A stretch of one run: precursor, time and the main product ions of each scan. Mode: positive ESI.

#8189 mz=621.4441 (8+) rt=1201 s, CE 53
strong (>30%): 619.1957 635.3254 635.5243 655.5511 655.7502 655.9434 656.1433 657.9389 658.1429 661.1525 661.3470 661.9499 764.3941 778.3795

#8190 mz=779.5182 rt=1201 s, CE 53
strong (>30%): 683.8726 726.8425 753.9618 773.9546 774.3898

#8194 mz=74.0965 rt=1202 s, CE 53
strong (>30%): 74.0965

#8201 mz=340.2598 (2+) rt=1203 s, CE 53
strong (>30%): 100.1122 182.1540 210.1490 227.1752 276.7278 340.2594 343.3066
medium (5-30%): 83.0856 128.0706 209.1648 213.1780 277.2295 331.2538 452.3590

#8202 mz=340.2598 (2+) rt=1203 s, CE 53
strong (>30%): 100.1123 182.1540 210.1490 227.1754 276.7278 277.2293 340.2594 343.3065
medium (5-30%): 83.0856 111.0442 209.1650 213.1779 331.2543 452.3594

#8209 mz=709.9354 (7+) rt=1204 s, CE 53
strong (>30%): 655.7463 655.9453 656.1477 656.3477 661.3469 707.3652 807.9183 810.4180 810.5835 810.7498 810.9174 811.0850 830.9081 831.4030

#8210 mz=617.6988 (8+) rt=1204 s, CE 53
strong (>30%): 569.2557 600.4030 657.0229 657.1901 676.0375 676.1987 689.7924 689.9352 690.0775 690.2198 690.3631 707.0490 764.2339 788.2277

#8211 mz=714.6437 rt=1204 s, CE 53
strong (>30%): 545.1822 546.3133 606.4943 636.3596 637.9730 654.0599 682.3846 711.6521

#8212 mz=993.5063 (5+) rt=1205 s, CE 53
strong (>30%): 993.5083
medium (5-30%): 578.3028 724.6063 1153.2598 1190.5564 1467.4414 2123.6562 3897.2849

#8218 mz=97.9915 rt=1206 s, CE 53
strong (>30%): 56.9650
medium (5-30%): 81.0449 97.9915
weak (<5%): 55.0543 56.0497 69.0449 80.9314 81.0698 82.0287 82.0650 92.0606

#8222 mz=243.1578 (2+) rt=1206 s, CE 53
strong (>30%): 70.0653 84.0445 84.0809 101.0711 130.0499 219.9348 243.1570 339.2393
medium (5-30%): 102.0551 144.9820 189.1310 201.9241 228.1703 357.2487

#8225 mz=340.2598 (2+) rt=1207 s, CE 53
strong (>30%): 100.1122 210.1489 227.1752 276.7277 277.2291 340.2592 343.3063
medium (5-30%): 83.0855 111.0442 182.1539 209.1648 213.1778 331.2539 452.3592

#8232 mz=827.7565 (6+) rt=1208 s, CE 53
strong (>30%): 827.7571 830.3429
medium (5-30%): 773.6476 773.9033 787.4095 792.6088 810.7549 810.9136 811.0701 825.4205 825.5809 829.2604 830.9184 952.5011

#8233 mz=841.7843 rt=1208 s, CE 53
strong (>30%): 454.2364 794.4078 795.4065 820.7675 839.2463
medium (5-30%): 482.4734 525.2668 565.8231 666.4883 748.3948 804.0496 814.7294 833.7565 838.0872

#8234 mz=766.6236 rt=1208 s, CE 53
strong (>30%): 407.8551 513.6377 725.3815 748.2310 755.4675 756.8480 756.9977 757.3015 757.5498 760.5436

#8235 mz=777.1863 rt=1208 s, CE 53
strong (>30%): 454.2287 525.2706 530.2821 631.3420 761.9160

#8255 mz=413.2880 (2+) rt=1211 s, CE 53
strong (>30%): 62.9292 100.1123 187.8828 189.8813 210.1488 367.7471 390.7622 404.2826
medium (5-30%): 92.0569 210.8990 278.8130 301.8304 331.7465 413.2874

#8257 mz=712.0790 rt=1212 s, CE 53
strong (>30%): 612.0024 658.9509 666.5383 673.2567 689.0590 696.4291 701.7169 701.8600 703.3582 706.7908 709.8585

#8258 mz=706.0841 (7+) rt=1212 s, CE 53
strong (>30%): 425.0156 706.0823
medium (5-30%): 383.9906 385.9855 426.0194 427.0149 531.0435 703.6567 764.0717 764.3970 774.2192 788.2296 788.4241 788.6168

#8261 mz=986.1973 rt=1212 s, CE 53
strong (>30%): 344.0585
medium (5-30%): 152.0318 170.0423 215.0162 345.0620
weak (<5%): 70.0650 84.0807 86.0140

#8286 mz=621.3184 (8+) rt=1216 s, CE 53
strong (>30%): 619.3174 655.5492 655.7471 655.9449 656.1429 656.3513 657.9445 658.1512 661.5522 661.7465 774.4044 778.3804 778.8848
medium (5-30%): 745.1392

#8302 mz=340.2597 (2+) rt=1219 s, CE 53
strong (>30%): 100.1122 210.1489 213.1779 227.1752 276.7278 340.2594 343.3065
medium (5-30%): 83.0856 111.0442 182.1540 209.1648 277.2295 331.2539 452.3593

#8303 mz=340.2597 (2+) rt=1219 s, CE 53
strong (>30%): 100.1122 182.1540 210.1490 227.1753 276.7277 277.2294 340.2594 343.3066
medium (5-30%): 83.0856 111.0441 209.1648 213.1780 331.2541 452.3599

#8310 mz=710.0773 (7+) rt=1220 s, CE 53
strong (>30%): 655.5489 655.7484 655.9484 656.1479 661.3483 661.5457 807.9160 810.4161 810.5834 810.7510 810.9170 811.0840 830.9039 831.4047

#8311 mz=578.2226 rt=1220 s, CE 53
strong (>30%): 92.0584 212.0953
medium (5-30%): 72.0808 203.9319 463.4311 560.2613
weak (<5%): 55.9719

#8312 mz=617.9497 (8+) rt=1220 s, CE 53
strong (>30%): 569.2552 599.3998 600.4047 657.1835 657.3528 675.8675 676.0395 676.1983 689.7914 689.9348 690.0775 690.3635 706.8807 707.0460

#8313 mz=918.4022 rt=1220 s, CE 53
strong (>30%): 631.3502 779.7038 794.4034 880.8024 906.2493

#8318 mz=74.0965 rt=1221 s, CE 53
strong (>30%): 74.0965

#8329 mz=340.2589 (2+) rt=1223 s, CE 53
strong (>30%): 100.1122 182.1540 210.1490 276.7277 277.2293 340.2593 343.3063
medium (5-30%): 83.0856 111.0441 209.1649 213.1780 227.1752 331.2538 452.3592

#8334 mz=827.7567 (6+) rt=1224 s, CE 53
strong (>30%): 810.5912 810.7471 824.9211 825.0903 825.2403 827.7583
medium (5-30%): 773.6513 806.0842 825.5834 831.4078 876.6908 884.4633 918.8744 919.0645

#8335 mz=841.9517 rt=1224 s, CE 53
strong (>30%): 478.1931 574.2575 579.4442 762.4178 776.7560 791.5604 794.3994 821.8176 840.1624

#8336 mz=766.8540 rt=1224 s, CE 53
strong (>30%): 437.5391 667.5729 669.3477 737.2198 751.0604 751.9206 752.8187 756.0120 756.8713

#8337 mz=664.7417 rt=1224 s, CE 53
strong (>30%): 433.3270 567.3695 632.6275 653.7366 654.0611 654.7378 659.8804 660.3618

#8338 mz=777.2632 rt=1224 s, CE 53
strong (>30%): 415.4982 454.2412 456.3654 457.3290 596.3412 752.2054

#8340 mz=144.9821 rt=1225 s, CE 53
strong (>30%): 62.9292 121.9662 144.9822
medium (5-30%): 103.9556
weak (<5%): 80.9394 122.9700 131.9617

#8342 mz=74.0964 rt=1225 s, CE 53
strong (>30%): 74.0965

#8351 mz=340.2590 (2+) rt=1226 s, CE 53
strong (>30%): 100.1122 210.1490 276.7278 277.2293 340.2594 343.3065
medium (5-30%): 83.0856 182.1540 209.1648 213.1779 227.1753 331.7555 344.3094 452.3597

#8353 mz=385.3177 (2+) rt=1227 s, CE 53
strong (>30%): 100.1122 210.1487 340.2592 340.7619 679.5108 680.5117
medium (5-30%): 55.0545 83.0855 92.0584 209.1647 212.0953 227.1759 276.7269 343.3053

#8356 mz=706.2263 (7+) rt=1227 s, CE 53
strong (>30%): 706.2269
medium (5-30%): 703.5110 764.0710 764.4008 774.2147 774.4174 788.2323 788.4354 788.6258 788.8298 810.8466 811.4960 886.3582 1103.9375

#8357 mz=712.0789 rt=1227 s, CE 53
strong (>30%): 656.5615 700.1448 700.5889 701.9904 702.4957 703.0122 708.2893

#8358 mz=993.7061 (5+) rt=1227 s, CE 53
strong (>30%): 993.7072
medium (5-30%): 424.7678 427.4082 490.3753 539.6952 989.7120 990.3073 995.3033 1116.2655 1125.5980 1173.5884 1581.3928 1611.6111 2054.6477

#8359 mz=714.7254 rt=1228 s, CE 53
strong (>30%): 531.8724 636.3741 654.1514 698.2994 701.6500 710.0605 711.2151

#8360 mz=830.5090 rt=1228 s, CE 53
strong (>30%): 519.6307 683.9208 737.5413 749.5510 815.3095 818.3406 819.7620 827.4265 828.7750 828.9326

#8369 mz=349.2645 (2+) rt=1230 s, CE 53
strong (>30%): 55.0545 100.1122 210.1490 276.7277 340.2596 343.3070 349.2643
medium (5-30%): 83.0854 182.1538 209.1649 213.1780 227.1760 340.7590 452.3589

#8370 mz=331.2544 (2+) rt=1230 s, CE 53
strong (>30%): 62.9293 92.0579 98.9841 120.7267 233.9155 234.0752 296.1657
medium (5-30%): 66.3261 83.0748 128.9535 244.1328 288.4340 379.9933 579.7604

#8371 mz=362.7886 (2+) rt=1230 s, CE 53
strong (>30%): 100.1123 209.1643 210.1493 326.8775 340.2588 679.5113 680.5136
medium (5-30%): 55.0543 62.9291 92.0598 111.0441 276.7274 340.7603 343.3066

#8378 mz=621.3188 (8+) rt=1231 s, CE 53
strong (>30%): 655.7485 655.9484 656.1462 661.3506 778.8856
medium (5-30%): 619.1963 655.5496 656.3510 657.9361 661.5464 769.3941 774.3986 778.3900 826.4351

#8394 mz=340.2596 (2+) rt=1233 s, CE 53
strong (>30%): 100.1122 182.1539 210.1488 227.1750 276.7276 340.2594 343.3064
medium (5-30%): 83.0856 111.0443 209.1648 213.1779 277.2291 331.2541 452.3594

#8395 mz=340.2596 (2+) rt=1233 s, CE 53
strong (>30%): 100.1122 182.1540 210.1489 227.1753 276.7278 340.2594 343.3065
medium (5-30%): 83.0856 111.0442 209.1648 213.1778 277.2294 331.2540 452.3589

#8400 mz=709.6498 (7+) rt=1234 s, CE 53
strong (>30%): 655.5515 655.7473 655.9478 656.1487 656.3504 661.3458 707.3648 707.5048 810.4172 810.5839 810.7506 810.9179 830.9030 831.4053

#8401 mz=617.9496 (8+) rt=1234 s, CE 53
strong (>30%): 569.2582 599.4045 600.4049 657.0220 657.1937 657.5262 675.7022 676.0305 676.2036 689.7864 689.9332 690.0775 707.2165 788.2219

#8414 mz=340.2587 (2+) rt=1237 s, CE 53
strong (>30%): 100.1122 182.1540 210.1491 227.1750 276.7279 277.2294 340.2594 343.3066
medium (5-30%): 83.0856 111.0442 209.1651 213.1779 331.2540 452.3599

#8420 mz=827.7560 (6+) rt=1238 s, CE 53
strong (>30%): 827.7557
medium (5-30%): 774.4077 810.5917 810.7540 822.9250 825.2581 825.4185 825.5895 825.7498 872.6531 887.4338 935.0875 946.8831 3205.9089

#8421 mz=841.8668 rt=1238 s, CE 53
strong (>30%): 749.1340 767.9519 794.4047 835.7902 836.8959 839.2543

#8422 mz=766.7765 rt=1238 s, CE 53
strong (>30%): 432.2755 450.1053 459.6634 713.5681 752.7240 755.3143 755.4603 757.0100 758.7232

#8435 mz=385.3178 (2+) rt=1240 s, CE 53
strong (>30%): 100.1123 209.1649 210.1487 340.2599 340.7612 679.5122 680.5166
medium (5-30%): 55.0545 182.1540 227.1746 343.3074 452.3614 661.4988 681.5184

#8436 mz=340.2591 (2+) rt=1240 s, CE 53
strong (>30%): 100.1122 182.1539 210.1490 227.1751 276.7277 277.2292 340.2593 343.3064
medium (5-30%): 83.0856 209.1648 213.1779 331.7555 344.3097 452.3594

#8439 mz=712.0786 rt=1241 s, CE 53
strong (>30%): 428.3540 603.3021 661.7415 665.8474 667.8221 677.9491 696.0369 700.3562 701.5757 709.6468 710.3660

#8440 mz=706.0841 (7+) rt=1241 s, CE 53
strong (>30%): 706.0815
medium (5-30%): 473.9488 569.2560 697.5051 698.3773 699.6486 703.5148 703.7991 788.2260 788.4286 788.6371 2114.7524 2124.3689 4446.2368

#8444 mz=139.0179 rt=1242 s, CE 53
strong (>30%): 56.9650
medium (5-30%): 80.9314 94.0657 95.0685 97.0479 97.9580 97.9914 111.0634 121.9579
weak (<5%): 96.0445 110.0605 122.0604 122.0712 139.0180

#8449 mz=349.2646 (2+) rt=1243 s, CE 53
strong (>30%): 55.0544 100.1123 182.1542 210.1489 213.1779 276.7285 340.2593 340.7618 343.3068 349.2667
medium (5-30%): 209.1650 227.1751 277.2291 452.3593

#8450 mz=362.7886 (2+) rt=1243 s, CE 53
strong (>30%): 55.0544 100.1123 209.1646 210.1487 340.2595 340.7609 679.5105 680.5151
medium (5-30%): 182.1546 213.1780 227.1757 276.7274 326.8792 343.3072

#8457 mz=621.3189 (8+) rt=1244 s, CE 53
strong (>30%): 619.3189 655.5463 655.7444 655.9417 656.1489 656.3496 657.9432 661.3455 661.5508
medium (5-30%): 618.9429 619.1977 635.5284 778.3834 778.8883

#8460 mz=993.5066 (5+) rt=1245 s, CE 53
strong (>30%): 993.5051
medium (5-30%): 958.4882 972.5006 972.7009 990.1003 990.3098 990.5145 1028.3633 1239.3605 1326.7914 1575.2615 2122.4702 3745.3191 4353.1880

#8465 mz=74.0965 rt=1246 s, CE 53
strong (>30%): 74.0965
weak (<5%): 58.0653

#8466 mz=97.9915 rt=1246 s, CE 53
strong (>30%): 56.9650
medium (5-30%): 81.0449 97.9914
weak (<5%): 56.0497 63.9287 70.0652 79.9475 80.9316 82.0289 92.0582

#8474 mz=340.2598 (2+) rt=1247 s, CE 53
strong (>30%): 100.1122 182.1540 210.1489 213.1779 227.1753 276.7277 277.2292 340.2594 343.3065
medium (5-30%): 83.0856 111.0441 209.1649 331.2539 452.3594

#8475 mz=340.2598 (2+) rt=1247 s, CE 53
strong (>30%): 100.1122 210.1490 227.1754 276.7277 340.2592 343.3065
medium (5-30%): 83.0856 111.0442 182.1539 209.1649 213.1779 277.2292 331.2539 452.3593

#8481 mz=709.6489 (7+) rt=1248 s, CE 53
strong (>30%): 655.5529 655.7516 655.9465 656.1489 661.3429 661.5422 707.3612 807.9119 810.4172 810.5833 810.7505 810.9187 830.9036 831.4041

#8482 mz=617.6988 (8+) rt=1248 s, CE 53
strong (>30%): 569.2572 599.4039 600.4071 657.1880 657.5240 675.8726 676.0367 687.2149 689.6467 689.9309 690.0763 707.0497 707.3790 774.4224

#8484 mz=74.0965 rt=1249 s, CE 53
strong (>30%): 74.0964

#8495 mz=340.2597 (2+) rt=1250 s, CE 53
strong (>30%): 100.1122 182.1539 210.1488 227.1750 276.7275 340.2592 343.3062
medium (5-30%): 83.0856 163.6437 209.1648 213.1779 277.2292 331.2540 452.3596

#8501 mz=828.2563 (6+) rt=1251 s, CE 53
strong (>30%): 828.2577
medium (5-30%): 774.3987 810.5837 810.9113 825.0889 825.4227 826.4312 826.6811 1808.3284 4194.2896
weak (<5%): 807.7258 808.0749 810.4225 918.8712

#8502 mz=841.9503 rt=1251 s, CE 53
strong (>30%): 406.9364 486.7003 513.1063 545.8400 560.0905 773.4213 777.6917 794.4044 812.3234 825.1031 829.1394 833.8977 834.1205

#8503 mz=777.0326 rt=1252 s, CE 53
strong (>30%): 400.2513 748.3038 752.8074 757.0693

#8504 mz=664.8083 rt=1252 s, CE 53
strong (>30%): 603.4051 609.8394 632.3341 654.8704 662.4854

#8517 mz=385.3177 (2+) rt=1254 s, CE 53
strong (>30%): 100.1122 209.1649 210.1492 340.2595 679.5104 680.5145
medium (5-30%): 55.0545 83.0853 92.0600 182.1535 227.1757 326.2802 340.7593 681.5109

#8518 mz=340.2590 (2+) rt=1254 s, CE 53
strong (>30%): 100.1122 182.1539 210.1489 227.1752 276.7276 277.2292 340.2592 343.3062
medium (5-30%): 83.0855 209.1649 213.1779 331.7555 344.3092 452.3593

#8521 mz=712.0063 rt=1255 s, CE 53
strong (>30%): 565.1829 612.4934 636.3478 653.1764 656.3477 661.9532 669.6561 671.3459 697.4346 697.9883 700.0048 706.5774 706.7108

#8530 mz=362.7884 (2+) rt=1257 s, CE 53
strong (>30%): 55.0545 100.1123 209.1647 210.1492 276.7263 340.2592 340.7606 343.3072 679.5109 680.5116
medium (5-30%): 83.0855 111.0440 182.1544 227.1747

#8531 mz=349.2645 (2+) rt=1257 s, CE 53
strong (>30%): 55.0544 100.1122 210.1487 227.1740 276.7278 340.2598 340.7624 343.3063 349.2652 452.3605
medium (5-30%): 92.0594 182.1536 209.1656 213.1783

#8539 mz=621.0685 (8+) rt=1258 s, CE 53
strong (>30%): 655.7478 655.9454 656.1461 656.3514 661.3478 778.3865
medium (5-30%): 619.1967 619.3184 652.1427 655.5484 657.9453 661.5488 745.6396 3352.8193

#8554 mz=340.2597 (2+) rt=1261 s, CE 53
strong (>30%): 100.1122 182.1538 210.1488 227.1752 276.7276 340.2592 343.3063
medium (5-30%): 82.0651 83.0856 209.1647 213.1779 277.2291 331.2539 452.3589

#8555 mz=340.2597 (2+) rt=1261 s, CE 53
strong (>30%): 100.1122 182.1540 210.1489 227.1752 276.7276 277.2290 340.2592 343.3064
medium (5-30%): 83.0856 111.0441 209.1647 213.1779 331.2538 452.3589

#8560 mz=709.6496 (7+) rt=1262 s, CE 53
strong (>30%): 655.7466 655.9446 656.1489 656.3477 657.9368 707.3643 810.4159 810.5839 810.7514 810.9171 811.0828 826.4335 830.9062 831.4068

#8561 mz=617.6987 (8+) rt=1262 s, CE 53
strong (>30%): 569.2586 600.4069 657.0236 657.1860 675.8741 676.0354 689.7922 689.9345 690.2163 690.3636 706.8824 707.0486 707.2160 4698.5869

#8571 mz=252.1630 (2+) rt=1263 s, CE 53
strong (>30%): 84.0809 252.1626
medium (5-30%): 58.0654 67.0543 84.0446 100.0759 117.1022 129.1023 130.0863 169.0975 228.1700 243.1576 243.6612 375.2223

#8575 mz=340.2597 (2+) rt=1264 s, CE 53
strong (>30%): 100.1122 182.1540 210.1490 227.1754 276.7277 340.2594 343.3064
medium (5-30%): 83.0856 111.0442 209.1649 213.1779 277.2293 331.2541 452.3594

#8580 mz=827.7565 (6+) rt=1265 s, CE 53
strong (>30%): 825.0917 827.7549
medium (5-30%): 810.7564 811.0850 825.4240 825.5865 825.9180 830.9091 850.3593 919.2682 935.2809 972.4904 1717.3033 3117.8528

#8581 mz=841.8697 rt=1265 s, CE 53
strong (>30%): 476.8680 574.1447 779.7187 794.4044 802.6261 813.9316 835.6840 839.0755

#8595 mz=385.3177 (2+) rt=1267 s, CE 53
strong (>30%): 100.1125 210.1489 340.2594 340.7599 679.5112 680.5164
medium (5-30%): 55.0544 92.0600 128.9534 155.0789 209.1650 227.1754 343.3071 452.3579

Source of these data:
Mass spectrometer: Thermo Q Exactive Orbitrap
Run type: pooled QC
Method: MS/MS positive mode
Sample: chromatography: HILIC; SeQuant ZIC-pHILIC (150 x 4.2 mm, 5 um); material: Cultured cells
Project: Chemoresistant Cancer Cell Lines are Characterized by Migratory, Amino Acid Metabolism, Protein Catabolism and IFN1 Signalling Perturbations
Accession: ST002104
